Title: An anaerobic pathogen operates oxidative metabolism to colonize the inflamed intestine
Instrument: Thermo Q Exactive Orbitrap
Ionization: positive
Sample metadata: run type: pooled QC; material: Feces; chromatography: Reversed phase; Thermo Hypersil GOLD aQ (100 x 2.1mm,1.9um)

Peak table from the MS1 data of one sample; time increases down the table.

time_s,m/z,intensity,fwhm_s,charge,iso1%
63,179.630,7.0e5,2,-,-
63,296.098,6.7e5,2,-,-
63,387.162,6.6e5,1,-,-
63,684.256,4.8e6,4,1,31
63,287.135,3.6e6,2,1,14
63,264.119,2.3e6,3,-,-
63,159.113,2.2e6,2,-,-
63,248.124,2.0e6,2,-,-
63,204.098,1.9e6,2,-,-
63,376.146,1.8e6,3,-,-
63,328.106,1.5e6,3,-,-
63,129.066,1.3e6,3,-,-
63,343.124,1.1e6,4,-,-
63,183.086,1.0e6,3,-,-
63,282.118,1.0e6,3,-,-
63,116.034,9.5e5,2,-,-
63,127.068,8.9e5,1,-,-
63,330.177,8.6e5,3,-,-
63,695.235,8.4e5,2,-,-
63,223.093,7.7e5,3,-,-
63,113.758,7.1e5,1,-,-
63,114.375,7.0e5,1,-,-
64,249.072,4.0e6,3,-,-
64,335.064,2.3e6,3,-,-
64,157.061,2.2e6,2,-,-
64,221.113,1.9e6,3,-,-
64,244.129,1.9e6,3,-,-
64,434.187,1.5e6,3,-,-
64,363.114,1.2e6,3,-,-
64,94.065,1.1e6,2,-,-
64,127.050,1.1e6,2,-,-
64,357.139,9.8e5,3,-,-
64,361.183,9.8e5,3,-,-
64,226.082,8.8e5,4,-,-
64,618.236,8.3e5,1,-,-
64,407.177,6.7e5,3,-,-
64,201.098,6.6e5,4,-,-
64,418.156,6.5e5,2,-,-
64,88.076,4.6e6,2,-,-
64,202.071,3.2e6,3,-,-
64,218.114,2.7e6,3,-,-
64,245.136,2.0e6,2,-,-
64,303.202,1.8e6,2,-,-
64,214.130,1.6e6,2,-,-
64,278.098,1.4e6,3,-,-
64,163.060,1.2e6,4,-,-
64,281.080,1.2e6,3,-,-
64,113.071,1.0e6,2,-,-
64,179.116,1.0e6,3,-,-
64,144.066,1.0e6,3,-,-
64,109.028,9.9e5,4,-,-
64,390.162,9.8e5,4,-,-
64,228.122,9.0e5,2,-,-
64,331.117,8.2e5,2,-,-
64,192.123,7.7e5,3,-,-
64,210.097,7.4e5,4,-,-
64,462.219,6.6e5,3,-,-
64,319.125,4.0e6,4,1,13
64,310.113,3.9e6,4,-,-
64,198.097,3.7e6,3,-,-
64,374.166,2.9e6,3,-,-
64,325.113,2.0e6,5,-,-
64,133.074,1.9e6,2,-,-
64,212.113,1.8e6,3,-,-
64,195.086,1.7e6,3,-,-
64,174.118,1.6e6,2,-,-
64,347.229,1.5e6,3,-,-
64,85.029,1.4e6,4,-,-
64,172.072,1.2e6,3,-,-
64,127.039,1.2e6,3,-,-
64,505.175,1.2e6,3,-,-
64,261.108,9.4e5,4,-,-
64,286.053,8.7e5,4,-,-
64,487.165,8.6e5,3,-,-
64,297.123,8.6e5,2,-,-
64,231.613,8.5e5,3,-,-
64,506.209,7.6e5,6,-,-
64,228.108,7.1e5,3,-,-
64,214.082,6.7e5,3,-,-
64,184.064,3.8e6,3,-,-
64,123.055,2.7e6,2,-,-
64,249.156,2.6e6,2,-,-
64,306.093,1.4e6,3,-,-
64,190.119,1.3e6,3,-,-
64,145.050,1.2e6,4,-,-
64,218.125,1.1e6,2,-,-
64,358.135,1.1e6,3,-,-
64,359.167,1.0e6,2,-,-
64,322.124,1.0e6,4,-,-
64,364.099,1.0e6,4,-,-
64,416.178,9.0e5,4,-,-
64,373.172,8.3e5,5,-,-
64,291.130,7.5e5,4,-,-
64,501.205,7.1e5,4,-,-
64,152.105,7.0e5,2,-,-
64,260.053,6.6e5,5,-,-
65,171.076,4.4e6,3,-,-
65,162.076,3.7e6,3,-,-
65,369.150,3.4e6,2,-,-
65,301.151,2.2e6,4,-,-
65,335.156,1.8e6,2,-,-
65,192.087,1.3e6,4,-,-
65,494.209,1.1e6,3,-,-
65,145.108,1.1e6,2,-,-
65,206.152,1.0e6,4,-,-
65,288.083,7.5e5,4,-,-
65,503.208,7.5e5,3,-,-
65,70.065,4.4e6,3,-,-
65,377.130,3.3e6,6,-,-
65,138.055,2.8e6,2,-,-
65,249.108,2.4e6,6,-,-
65,330.140,2.3e6,3,-,-
65,173.042,2.3e6,4,-,-
65,359.156,2.0e6,4,-,-
65,351.176,1.8e6,3,-,-
65,174.113,1.7e6,3,-,-
65,260.124,1.6e6,6,-,-
65,310.176,1.5e6,2,-,-
65,329.157,1.4e6,3,-,-
65,375.224,1.3e6,2,-,-
65,208.653,1.2e6,2,-,-
65,246.061,1.1e6,5,-,-
65,322.143,1.1e6,2,-,-
65,117.068,7.8e5,2,-,-
65,259.092,7.8e5,2,-,-
65,767.256,7.8e5,4,-,-
65,126.066,7.3e5,2,-,-
65,219.098,4.5e6,4,1,11
65,186.076,2.5e6,3,-,-
65,220.082,1.9e6,5,-,-
65,337.160,1.9e6,2,-,-
65,245.113,1.6e6,6,-,-
65,97.029,1.3e6,4,-,-
65,272.135,1.2e6,2,-,-
65,369.213,9.3e5,2,-,-
65,159.051,8.7e5,2,-,-
65,300.129,8.2e5,7,-,-
65,239.139,8.2e5,4,-,-
65,200.103,8.1e5,4,-,-
65,351.123,7.8e5,4,-,-
65,384.150,7.0e5,3,-,-
65,247.104,6.8e5,3,-,-
65,320.145,3.1e6,3,-,-
65,198.087,2.8e6,3,-,-
65,143.082,2.5e6,3,-,-
65,357.151,2.2e6,2,-,-
65,191.049,1.3e6,3,-,-
65,202.119,1.1e6,3,-,-
65,238.155,9.9e5,3,-,-
65,238.092,8.5e5,3,-,-
65,306.159,8.1e5,2,-,-
65,217.082,7.3e5,6,-,-
65,203.114,7.1e5,2,-,-
66,134.118,4.8e6,2,-,-
66,160.097,4.3e6,4,-,-
66,313.114,1.7e6,4,-,-
66,258.145,1.7e6,3,-,-
66,294.181,8.7e5,3,-,-
66,218.102,7.1e5,4,-,-
66,267.109,7.0e5,2,-,-
66,238.038,4.4e6,5,-,-
66,201.087,1.9e6,3,-,-
66,72.081,1.5e6,3,-,-
66,236.149,1.4e6,3,-,-
66,330.117,1.2e6,3,-,-
66,228.050,1.1e6,4,-,-
66,150.078,1.0e6,2,-,-
66,200.139,9.7e5,3,-,-
66,379.146,7.0e5,5,-,-
66,378.133,6.9e5,5,-,-
66,349.135,4.5e6,5,1,15
66,216.098,3.0e6,3,-,-
66,391.146,2.9e6,7,-,-
66,114.091,2.5e6,2,-,-
66,217.118,2.1e6,3,-,-
66,434.152,2.0e6,4,-,-
66,190.144,1.6e6,3,-,-
66,487.180,1.5e6,1,-,-
66,173.092,1.3e6,4,-,-
66,492.193,1.1e6,5,-,-
66,448.167,1.1e6,6,-,-
66,140.082,1.0e6,2,-,-
66,170.081,8.5e5,3,-,-
66,260.088,7.3e5,6,-,-
66,138.055,3.6e6,3,-,-
66,175.108,3.1e6,5,-,-
66,622.255,1.9e6,2,1,29
66,301.142,1.4e6,2,-,-
66,117.761,1.2e6,1,-,-
66,508.225,1.2e6,3,-,-
66,406.157,1.2e6,5,-,-
66,460.202,1.1e6,2,-,-
66,305.145,1.1e6,6,-,-
66,436.168,1.0e6,3,-,-
66,356.182,9.6e5,3,-,-
66,211.071,9.2e5,3,-,-
66,379.182,8.0e5,3,-,-
66,242.102,7.6e5,3,-,-
66,274.140,6.5e5,7,-,-
66,144.102,2.8e6,3,-,-
66,321.113,2.4e6,4,-,-
66,255.145,1.7e6,3,-,-
66,344.156,1.1e6,5,-,-
66,203.086,9.2e5,3,-,-
66,442.192,8.2e5,3,-,-
66,381.150,7.7e5,3,-,-
66,380.166,6.7e5,2,-,-
66,784.307,6.6e5,1,-,-
67,176.128,2.3e6,3,-,-
67,119.083,1.9e6,3,-,-
67,318.130,1.6e6,4,-,-
67,222.054,1.0e6,3,-,-
67,427.192,7.1e5,2,-,-
67,215.103,6.8e5,6,-,-
67,430.193,6.7e5,3,-,-
67,240.108,6.7e5,5,-,-
67,242.113,2.9e6,6,-,-
67,170.093,1.5e6,3,-,-
67,278.123,1.5e6,4,-,-
67,188.121,1.5e6,3,-,-
67,338.182,1.4e6,2,-,-
67,341.182,1.1e6,2,-,-
67,82.066,1.1e6,2,-,-
67,361.208,1.1e6,5,-,-
67,169.595,1.0e6,2,-,-
67,374.240,9.0e5,3,-,-
67,116.107,7.8e5,3,-,-
67,404.250,7.7e5,2,-,-
67,74.096,7.3e5,2,-,-
67,322.161,7.1e5,3,-,-
67,212.103,4.4e6,4,-,-
67,263.124,2.8e6,4,1,15
67,154.050,2.0e6,3,-,-
67,83.050,2.0e6,3,-,-
67,192.118,1.7e6,2,-,-
67,204.033,1.2e6,3,-,-
67,206.165,1.1e6,2,-,-
67,209.637,1.0e6,2,-,-
67,232.129,9.4e5,3,-,-
67,242.096,8.6e5,2,-,-
67,375.235,8.2e5,2,-,-
67,317.109,8.0e5,5,-,-
67,298.103,7.4e5,3,-,-
67,286.140,3.4e6,4,1,16
67,277.103,3.2e6,6,-,-
67,383.229,2.8e6,2,1,23
67,158.092,1.7e6,3,-,-
67,187.071,1.6e6,4,-,-
67,241.130,1.5e6,3,-,-
67,334.161,1.4e6,4,-,-
67,269.136,1.2e6,2,-,-
67,420.173,8.2e5,6,-,-
67,172.108,7.4e5,4,-,-
67,479.162,6.9e5,4,-,-
67,265.092,6.7e5,4,-,-
68,361.183,2.4e6,3,-,-
68,259.104,1.9e6,4,-,-
68,136.062,1.8e6,2,-,-
68,268.104,1.4e6,3,-,-
68,269.161,1.3e6,3,-,-
68,285.108,1.2e6,3,-,-
68,187.624,1.2e6,4,-,-
68,123.055,4.4e6,1,-,-
68,130.086,3.1e6,4,-,-
68,305.134,2.9e6,5,1,12
68,294.118,1.3e6,5,-,-
68,312.083,9.2e5,3,-,-
68,184.060,1.7e6,3,-,-
68,296.099,1.2e6,4,-,-
68,261.200,1.2e6,4,-,-
68,360.104,9.6e5,4,-,-
68,230.077,7.7e5,4,-,-
68,345.104,7.4e5,6,-,-
68,307.150,5.0e6,3,1,13
68,245.077,3.7e6,3,1,13
68,407.141,2.4e6,5,-,-
68,206.102,2.4e6,6,-,-
68,264.071,2.4e6,7,-,-
68,205.118,2.4e6,7,-,-
68,370.135,1.6e6,2,-,-
68,323.181,1.4e6,2,-,-
68,95.061,1.2e6,3,-,-
68,158.081,1.1e6,8,-,-
68,222.087,9.8e5,3,-,-
68,125.071,9.1e5,2,-,-
69,246.181,2.6e6,2,-,-
69,228.098,2.6e6,3,-,-
69,252.171,1.7e6,3,-,-
69,432.172,1.5e6,3,-,-
69,85.085,1.5e6,15,-,-
69,174.087,4.1e6,3,-,-
69,333.140,1.7e6,8,1,21
69,336.140,1.6e6,4,-,-
69,520.188,1.4e6,3,-,-
69,368.156,1.4e6,3,-,-
69,217.155,1.1e6,2,-,-
69,282.119,1.1e6,2,-,-
69,131.104,9.1e5,3,-,-
69,309.129,8.6e5,3,-,-
69,231.170,8.1e5,2,-,-
69,435.136,8.0e5,4,-,-
69,455.188,6.7e5,2,-,-
69,213.123,6.6e5,4,-,-
69,277.139,4.5e6,3,1,13
69,292.103,3.9e6,3,1,12
69,348.176,2.9e6,4,1,14
69,173.129,1.8e6,2,-,-
69,284.099,1.3e6,3,-,-
69,374.203,1.2e6,2,-,-
69,172.097,7.8e5,4,-,-
69,386.166,1.5e6,4,-,-
69,105.068,9.7e5,2,-,-
69,228.146,8.4e5,2,-,-
70,306.129,4.0e6,2,1,11
70,260.161,3.6e6,2,1,10
70,255.134,2.8e6,2,1,12
70,246.145,2.2e6,2,-,-
70,102.091,1.9e6,4,-,-
70,86.097,1.7e6,4,-,-
70,180.100,9.8e5,2,-,-
70,224.139,9.7e5,3,-,-
70,121.040,8.6e5,2,-,-
70,175.080,7.9e5,4,-,-
70,360.177,7.8e5,2,-,-
70,288.203,3.6e6,2,1,13
70,144.605,3.5e6,2,-,-
70,233.113,2.6e6,4,1,17
70,264.108,2.5e6,4,1,12
70,363.151,1.6e6,3,-,-
70,449.151,1.3e6,3,-,-
70,359.192,1.3e6,2,-,-
70,166.121,1.2e6,2,-,-
70,405.162,1.1e6,3,-,-
70,282.064,9.3e5,4,-,-
70,378.150,7.5e5,3,-,-
70,274.103,3.2e6,2,1,10
70,230.114,3.2e6,2,-,-
70,301.151,2.9e6,2,1,14
70,364.135,2.2e6,3,-,-
70,421.156,2.2e6,3,1,26
70,290.135,2.2e6,3,-,-
70,331.161,2.0e6,4,-,-
70,446.152,1.9e6,2,1,23
70,203.139,1.8e6,3,-,-
70,186.113,1.3e6,2,-,-
70,347.156,1.2e6,3,-,-
70,274.187,1.1e6,2,-,-
70,345.177,1.1e6,2,-,-
70,155.082,1.1e6,2,-,-
70,188.116,9.8e5,2,-,-
70,385.124,8.8e5,2,-,-
70,393.162,8.5e5,3,-,-
70,338.075,8.4e5,2,-,-
70,359.119,7.7e5,4,-,-
70,203.103,3.1e6,2,-,-
70,507.157,3.0e6,2,1,19
70,275.124,1.9e6,3,-,-
70,308.170,1.3e6,2,-,-
70,478.179,1.3e6,2,-,-
70,261.144,1.0e6,3,-,-
70,273.119,9.5e5,3,-,-
70,195.123,9.4e5,2,-,-
70,389.130,7.7e5,3,-,-
70,506.173,7.4e5,5,-,-
70,162.076,4.9e6,3,-,-
70,145.134,4.4e6,2,-,-
70,156.066,4.1e6,3,1,9
70,356.155,1.9e6,8,-,-
70,302.135,1.3e6,3,-,-
70,190.119,1.3e6,2,-,-
70,244.129,1.2e6,3,-,-
70,302.098,1.2e6,7,-,-
70,331.125,1.2e6,6,-,-
70,303.155,1.2e6,3,-,-
70,128.082,9.4e5,2,-,-
70,250.129,6.9e5,5,-,-
70,202.107,6.8e5,4,-,-
71,280.139,1.8e6,3,1,14
71,125.130,1.4e6,2,-,-
71,192.160,1.1e6,2,-,-
71,375.151,9.1e5,3,-,-
71,348.140,8.0e5,4,-,-
71,254.077,7.0e5,3,-,-
71,328.150,6.5e5,2,-,-
71,231.134,1.0e6,3,-,-
71,247.129,4.6e6,3,1,11
71,190.107,3.8e6,5,-,-
72,231.098,1.9e6,3,1,13
72,309.075,6.5e5,3,-,-
72,215.139,1.0e6,3,-,-
72,233.077,6.7e5,3,-,-
72,256.093,2.4e6,2,1,9
72,291.082,7.0e5,3,-,-
73,188.092,3.0e6,6,1,10
73,254.125,1.4e6,4,-,-
74,113.034,2.2e6,6,-,-
74,259.129,4.0e6,3,1,12
74,274.092,3.2e6,4,1,11
75,176.055,1.0e6,3,-,-
75,208.064,2.4e6,4,1,9
